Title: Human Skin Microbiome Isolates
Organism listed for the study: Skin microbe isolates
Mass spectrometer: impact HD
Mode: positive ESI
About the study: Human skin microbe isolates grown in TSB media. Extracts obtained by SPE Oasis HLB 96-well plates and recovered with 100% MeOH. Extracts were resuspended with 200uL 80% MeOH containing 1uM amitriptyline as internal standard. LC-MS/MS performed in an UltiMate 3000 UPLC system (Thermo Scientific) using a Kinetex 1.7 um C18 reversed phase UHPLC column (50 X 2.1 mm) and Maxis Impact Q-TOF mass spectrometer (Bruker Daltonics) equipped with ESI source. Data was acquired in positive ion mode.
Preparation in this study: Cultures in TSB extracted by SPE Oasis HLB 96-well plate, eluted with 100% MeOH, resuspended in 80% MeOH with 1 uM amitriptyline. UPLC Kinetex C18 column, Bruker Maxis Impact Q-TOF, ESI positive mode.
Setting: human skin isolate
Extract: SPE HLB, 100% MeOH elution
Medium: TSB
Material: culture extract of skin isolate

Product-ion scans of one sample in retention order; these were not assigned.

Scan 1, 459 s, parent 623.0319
125.961 (5), 269.922 (5), 274.918 (4), 289.930 (7), 290.913 (5), 329.946 (5), 331.943 (14), 351.950 (10), 353.945 (5), 373.956 (6), 393.964 (24), 413.970 (17), 415.965 (15), 455.982 (22), 457.979 (7), 475.990 (24), 477.985 (42), 478.981 (4), 540.003 (100), 541.007 (10), 558.014 (37), 623.032 (89)

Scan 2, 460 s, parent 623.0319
125.961 (4), 269.920 (4), 287.933 (5), 289.929 (8), 290.912 (4), 291.925 (5), 329.948 (4), 331.942 (13), 351.949 (10), 373.955 (4), 393.963 (23), 395.958 (6), 413.970 (15), 415.966 (15), 455.982 (20), 457.980 (7), 475.989 (23), 477.985 (43), 540.003 (100), 541.008 (9), 558.015 (35), 623.031 (87)

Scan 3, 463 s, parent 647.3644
514.250 (1), 515.255 (1), 644.525 (1), 645.351 (2), 645.494 (2), 645.544 (1), 647.364 (100)

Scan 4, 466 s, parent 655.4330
228.131 (3), 255.116 (5), 283.247 (4), 418.239 (3), 443.289 (3), 445.265 (41), 446.272 (8), 460.290 (100), 461.289 (30), 462.294 (6), 463.270 (3), 478.294 (3), 495.256 (5), 551.322 (5), 607.392 (4), 653.299 (3), 655.433 (100)

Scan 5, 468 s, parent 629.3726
109.067 (6), 149.105 (7), 167.115 (9), 174.986 (6), 223.046 (17), 284.994 (11), 299.049 (12), 355.060 (17), 356.060 (7), 359.017 (7), 401.122 (15), 402.130 (18), 457.187 (16), 458.194 (20), 513.253 (11), 514.258 (39), 515.261 (12), 570.327 (9), 571.325 (8), 627.387 (6), 627.540 (10), 629.372 (100)

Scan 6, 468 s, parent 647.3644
474.309 (1), 514.256 (1), 515.263 (1), 608.422 (4), 609.422 (1), 644.566 (1), 645.496 (1), 647.364 (100)

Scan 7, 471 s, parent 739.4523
176.970 (4), 190.883 (5), 198.953 (75), 216.968 (11), 287.181 (4), 475.238 (8), 497.219 (10), 497.272 (6), 737.397 (8), 737.452 (4), 737.506 (11), 739.451 (100)

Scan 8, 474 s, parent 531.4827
195.088 (2), 211.077 (2), 284.252 (2), 529.276 (2), 529.370 (2), 529.419 (3), 531.484 (100)

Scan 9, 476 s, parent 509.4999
132.051 (28), 136.011 (22), 137.014 (3), 226.199 (9), 235.113 (5), 248.146 (38), 249.149 (8), 253.249 (14), 254.231 (77), 255.236 (17), 256.244 (11), 271.258 (15), 281.280 (13), 282.265 (100), 283.268 (24), 299.293 (9), 300.289 (6), 507.320 (6)

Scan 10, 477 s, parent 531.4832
197.058 (1), 283.251 (1), 529.406 (3), 529.456 (1), 531.484 (100)

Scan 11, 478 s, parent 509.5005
132.051 (39), 136.010 (18), 248.146 (34), 249.152 (6), 253.247 (24), 254.230 (100), 255.235 (20), 256.245 (22), 271.259 (8), 281.287 (10), 282.268 (61), 283.267 (22), 299.292 (13), 507.326 (17)

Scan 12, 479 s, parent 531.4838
162.975 (4), 363.151 (4), 528.567 (4), 529.267 (6), 529.404 (14), 529.452 (6), 531.482 (100)

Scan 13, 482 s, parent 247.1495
107.028 (11), 120.051 (6), 124.057 (100), 148.060 (23), 154.049 (5), 165.088 (7)

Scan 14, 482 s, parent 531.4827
529.363 (3), 529.400 (2), 531.482 (100)

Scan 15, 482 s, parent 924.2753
223.044 (14), 225.025 (11), 284.995 (13), 297.068 (7), 299.048 (39), 300.048 (10), 301.045 (7), 341.008 (8), 355.060 (100), 356.061 (33), 357.059 (18), 359.019 (39), 360.018 (16), 361.017 (8), 371.092 (31), 372.091 (14), 373.085 (12), 429.082 (31), 430.081 (13), 431.081 (7), 445.115 (16), 446.117 (6)

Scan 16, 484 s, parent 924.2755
149.018 (7), 167.032 (9), 223.044 (17), 225.025 (15), 281.036 (8), 284.995 (18), 299.048 (43), 300.050 (10), 341.009 (8), 355.060 (100), 356.061 (35), 357.059 (21), 359.019 (46), 360.022 (13), 361.018 (9), 371.092 (30), 372.092 (17), 373.088 (10), 429.083 (33), 430.084 (19), 431.079 (10), 445.114 (14)

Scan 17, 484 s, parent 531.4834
529.422 (8), 531.482 (100)

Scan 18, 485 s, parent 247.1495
83.023 (3), 107.029 (7), 120.053 (6), 124.057 (100), 125.060 (5), 148.060 (32), 154.047 (8), 165.090 (10)

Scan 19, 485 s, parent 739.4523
176.969 (6), 198.953 (77), 199.952 (4), 216.967 (10), 233.107 (4), 287.184 (9), 423.182 (4), 424.184 (3), 475.238 (13), 476.245 (6), 497.222 (12), 737.391 (6), 737.448 (3), 737.506 (5), 739.452 (100)

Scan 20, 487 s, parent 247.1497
83.024 (3), 107.027 (4), 120.047 (3), 124.057 (100), 125.060 (4), 148.061 (31), 165.088 (10)

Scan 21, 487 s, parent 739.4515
97.067 (3), 158.940 (4), 176.970 (5), 198.953 (85), 199.956 (6), 216.966 (9), 287.181 (3), 475.240 (5), 497.218 (9), 497.270 (7), 523.471 (3), 665.407 (4), 737.340 (3), 737.409 (5), 737.490 (3), 739.454 (100)

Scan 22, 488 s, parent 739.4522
176.970 (4), 190.880 (7), 198.952 (99), 199.958 (4), 216.964 (11), 233.105 (3), 287.183 (9), 423.186 (5), 475.239 (9), 497.222 (11), 497.269 (5), 665.358 (3), 737.405 (6), 737.502 (5), 739.452 (100)

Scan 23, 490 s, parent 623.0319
269.923 (5), 289.929 (8), 290.913 (6), 291.923 (4), 331.942 (16), 333.937 (6), 351.949 (11), 352.935 (4), 353.947 (4), 373.957 (4), 393.963 (24), 395.959 (5), 413.971 (15), 415.965 (16), 455.984 (20), 457.978 (8), 475.989 (22), 477.985 (41), 540.004 (100), 541.008 (11), 558.014 (31), 623.032 (86)

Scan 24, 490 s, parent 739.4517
176.969 (3), 185.066 (2), 190.879 (3), 198.953 (60), 199.955 (3), 200.954 (3), 216.965 (8), 287.182 (5), 423.184 (3), 437.184 (3), 475.241 (9), 476.243 (4), 497.224 (7), 523.469 (3), 531.020 (3), 665.353 (2), 685.451 (2), 736.522 (2), 737.453 (5), 739.452 (100)

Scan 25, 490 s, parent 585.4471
90.942 (6), 385.166 (6), 529.385 (11), 530.392 (8), 558.017 (20), 583.268 (17), 583.440 (10), 585.447 (100)

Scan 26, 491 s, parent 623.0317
287.933 (5), 289.928 (9), 290.916 (5), 311.935 (4), 329.947 (6), 331.944 (14), 351.950 (9), 353.949 (5), 371.960 (4), 373.954 (5), 393.964 (27), 413.971 (18), 415.968 (14), 455.983 (22), 457.979 (8), 475.990 (27), 477.985 (45), 478.984 (4), 540.003 (100), 541.004 (9), 558.016 (34), 623.032 (90)

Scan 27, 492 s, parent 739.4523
176.970 (4), 198.953 (71), 199.957 (5), 216.964 (7), 287.179 (6), 299.243 (3), 423.182 (7), 475.231 (4), 476.248 (3), 497.221 (9), 665.416 (3), 736.523 (3), 737.395 (3), 737.432 (3), 737.504 (4), 739.450 (100)

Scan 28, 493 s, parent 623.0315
125.961 (5), 269.921 (6), 289.930 (8), 290.915 (5), 291.925 (4), 329.946 (5), 331.943 (15), 351.950 (11), 352.935 (4), 353.947 (4), 373.955 (4), 393.962 (26), 413.970 (17), 415.966 (14), 455.983 (20), 457.977 (6), 475.988 (22), 477.985 (41), 540.003 (100), 541.005 (8), 558.014 (35), 623.032 (83)

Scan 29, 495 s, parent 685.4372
683.420 (1), 685.437 (100)

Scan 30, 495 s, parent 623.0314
287.933 (5), 289.929 (9), 329.946 (5), 331.942 (12), 333.938 (5), 349.954 (4), 351.949 (10), 353.946 (6), 373.954 (4), 393.962 (20), 395.959 (5), 413.968 (14), 415.964 (13), 455.983 (18), 457.977 (6), 475.990 (19), 477.985 (38), 540.004 (100), 541.006 (9), 558.014 (32), 623.032 (87)

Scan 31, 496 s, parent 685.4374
685.437 (100)

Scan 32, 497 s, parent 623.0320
269.922 (5), 289.928 (4), 290.915 (5), 331.942 (11), 333.939 (4), 351.950 (8), 353.945 (6), 393.962 (20), 395.959 (5), 413.971 (16), 415.966 (14), 455.983 (18), 457.979 (5), 475.989 (23), 477.984 (39), 478.982 (4), 540.004 (100), 541.006 (9), 558.015 (34), 623.031 (85)

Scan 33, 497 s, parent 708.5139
439.197 (22), 440.200 (5), 495.263 (100), 496.265 (30), 497.267 (6), 523.471 (7), 524.477 (3), 551.326 (99), 552.331 (32), 553.337 (7), 607.391 (82), 608.396 (44), 609.395 (8), 663.456 (60), 664.459 (31), 665.466 (9)

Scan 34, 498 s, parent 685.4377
685.438 (100)

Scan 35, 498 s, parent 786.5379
105.037 (37), 122.066 (33), 123.069 (3), 124.057 (100), 125.058 (9), 439.200 (9), 440.201 (3), 495.263 (48), 496.268 (15), 551.328 (61), 552.330 (23), 553.334 (4), 607.392 (57), 608.393 (30), 609.398 (7), 663.454 (42), 664.459 (17), 665.462 (7)

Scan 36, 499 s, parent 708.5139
439.197 (17), 440.198 (4), 495.263 (84), 496.265 (33), 497.269 (6), 551.327 (100), 552.332 (42), 553.339 (9), 607.390 (88), 608.393 (43), 609.398 (9), 663.455 (54), 664.457 (34), 665.460 (6)

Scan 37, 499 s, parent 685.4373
685.437 (100)

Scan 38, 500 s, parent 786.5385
105.037 (29), 122.067 (37), 123.071 (3), 124.057 (100), 125.059 (12), 439.201 (6), 495.262 (53), 496.267 (13), 551.327 (59), 552.331 (23), 553.334 (7), 607.391 (62), 608.393 (25), 609.398 (7), 663.455 (48), 664.457 (19), 665.464 (5)

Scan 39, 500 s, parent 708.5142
383.131 (4), 439.198 (21), 440.202 (4), 495.264 (95), 496.267 (37), 497.268 (5), 523.471 (4), 551.326 (100), 552.329 (36), 553.332 (9), 607.390 (87), 608.395 (41), 609.404 (7), 663.455 (59), 664.458 (33), 665.461 (6)

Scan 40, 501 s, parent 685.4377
685.438 (100)

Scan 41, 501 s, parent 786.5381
105.036 (31), 122.066 (35), 123.069 (5), 124.010 (4), 124.057 (100), 125.059 (10), 439.197 (9), 495.263 (53), 496.265 (15), 497.269 (4), 551.327 (64), 552.329 (24), 553.329 (4), 607.391 (57), 608.394 (29), 609.398 (6), 663.455 (46), 664.458 (24), 665.462 (4)

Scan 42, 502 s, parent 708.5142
439.197 (20), 440.197 (6), 495.262 (94), 496.264 (32), 497.268 (7), 523.463 (4), 551.325 (100), 552.330 (35), 553.330 (8), 607.391 (86), 608.393 (40), 609.400 (7), 663.455 (58), 664.458 (31), 665.456 (6)

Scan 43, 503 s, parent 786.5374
105.037 (20), 122.066 (23), 124.009 (3), 124.057 (100), 125.059 (9), 439.197 (8), 495.263 (42), 496.266 (16), 497.271 (3), 551.327 (63), 552.330 (23), 553.338 (4), 607.391 (55), 608.394 (28), 609.396 (7), 663.457 (36), 664.457 (22), 665.462 (4)

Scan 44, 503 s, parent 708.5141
383.130 (4), 439.197 (18), 440.200 (5), 495.263 (100), 496.266 (31), 497.271 (4), 523.476 (4), 551.327 (88), 552.330 (36), 553.333 (7), 607.391 (79), 608.395 (38), 609.395 (8), 663.452 (58), 664.457 (31), 665.459 (6)

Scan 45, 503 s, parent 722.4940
495.263 (14), 496.266 (5), 551.327 (14), 552.330 (5), 607.391 (13), 608.394 (6), 663.455 (8), 664.458 (4), 685.437 (100), 686.441 (34)

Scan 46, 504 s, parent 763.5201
98.037 (3), 101.037 (100), 102.039 (9), 102.095 (28), 439.196 (3), 495.261 (16), 496.265 (6), 551.323 (21), 552.332 (10), 607.393 (12), 608.399 (7), 663.458 (10), 664.325 (5), 664.454 (3)

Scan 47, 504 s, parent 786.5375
105.037 (17), 122.066 (20), 124.057 (100), 125.059 (8), 439.197 (7), 440.199 (3), 495.263 (40), 496.267 (18), 497.269 (3), 551.327 (50), 552.331 (21), 553.333 (3), 607.391 (46), 608.394 (20), 609.398 (5), 663.454 (35), 664.458 (15), 665.457 (4)

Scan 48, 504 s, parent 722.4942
439.197 (4), 495.263 (17), 496.265 (5), 551.327 (17), 552.331 (6), 607.391 (14), 608.394 (7), 663.454 (8), 664.459 (5), 685.437 (100), 686.441 (33)

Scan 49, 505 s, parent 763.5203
100.079 (4), 101.037 (100), 102.040 (5), 102.094 (23), 103.097 (5), 439.198 (5), 495.265 (17), 551.327 (30), 552.331 (7), 607.389 (16), 608.394 (9), 663.465 (11), 664.320 (7), 664.466 (6)

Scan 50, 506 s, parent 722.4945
439.198 (4), 495.263 (18), 496.266 (6), 551.326 (17), 552.329 (7), 607.392 (12), 608.394 (6), 663.454 (7), 664.459 (4), 685.437 (100), 686.441 (35)

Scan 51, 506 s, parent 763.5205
98.040 (4), 101.038 (100), 102.094 (28), 103.098 (3), 104.077 (4), 439.208 (4), 495.260 (16), 496.265 (5), 551.329 (28), 552.331 (9), 607.391 (23), 608.392 (8), 663.450 (10), 664.316 (10), 664.464 (8), 665.323 (4)

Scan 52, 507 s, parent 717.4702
194.981 (100), 195.984 (4), 439.198 (12), 495.262 (71), 496.265 (7), 523.471 (15), 524.476 (5), 545.454 (5), 551.327 (58), 552.330 (5), 607.390 (41), 608.395 (6), 663.456 (26), 717.469 (11)

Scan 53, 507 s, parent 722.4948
495.263 (14), 496.266 (4), 551.327 (12), 552.331 (5), 607.391 (9), 608.395 (4), 663.457 (5), 685.437 (100), 686.440 (34)

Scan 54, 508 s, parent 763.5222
101.037 (100), 102.040 (5), 102.094 (27), 495.265 (13), 496.258 (7), 551.327 (21), 552.325 (5), 607.392 (16), 608.391 (5), 663.458 (8), 664.328 (5)

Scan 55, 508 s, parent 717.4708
194.981 (100), 195.983 (6), 439.197 (13), 495.261 (44), 496.262 (5), 523.468 (16), 524.473 (6), 545.452 (3), 551.328 (48), 552.330 (3), 607.392 (38), 608.391 (4), 663.455 (21), 717.465 (14)

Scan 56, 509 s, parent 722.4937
439.196 (3), 495.263 (15), 496.265 (4), 551.327 (14), 552.331 (6), 607.391 (10), 608.394 (5), 663.455 (5), 685.438 (100), 686.441 (34)

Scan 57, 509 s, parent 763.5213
100.080 (4), 101.037 (100), 102.042 (6), 102.095 (20), 104.074 (3), 495.266 (11), 551.327 (22), 552.327 (6), 607.386 (16), 608.396 (7), 663.462 (5), 664.316 (4)

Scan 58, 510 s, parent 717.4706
194.981 (100), 439.197 (14), 495.262 (55), 496.266 (6), 523.471 (20), 524.475 (10), 545.456 (5), 551.327 (52), 552.330 (5), 607.390 (45), 608.393 (5), 663.454 (18), 717.468 (14)

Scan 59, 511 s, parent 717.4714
194.981 (100), 439.199 (7), 495.264 (32), 496.266 (5), 523.470 (16), 524.472 (9), 545.453 (5), 551.325 (29), 607.389 (21), 663.454 (10), 717.469 (11)

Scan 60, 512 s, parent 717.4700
176.969 (5), 194.981 (100), 195.985 (3), 495.262 (9), 523.470 (18), 524.472 (9), 545.450 (5), 551.326 (5), 607.389 (5), 717.474 (14)

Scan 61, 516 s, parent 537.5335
281.281 (16), 282.265 (100), 283.269 (25), 299.292 (19), 300.294 (5)

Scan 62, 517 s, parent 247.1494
107.027 (7), 124.057 (100), 125.058 (7), 148.060 (31), 165.087 (13), 189.091 (4)

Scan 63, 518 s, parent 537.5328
281.280 (15), 282.264 (100), 283.268 (22), 299.291 (17), 300.295 (4)
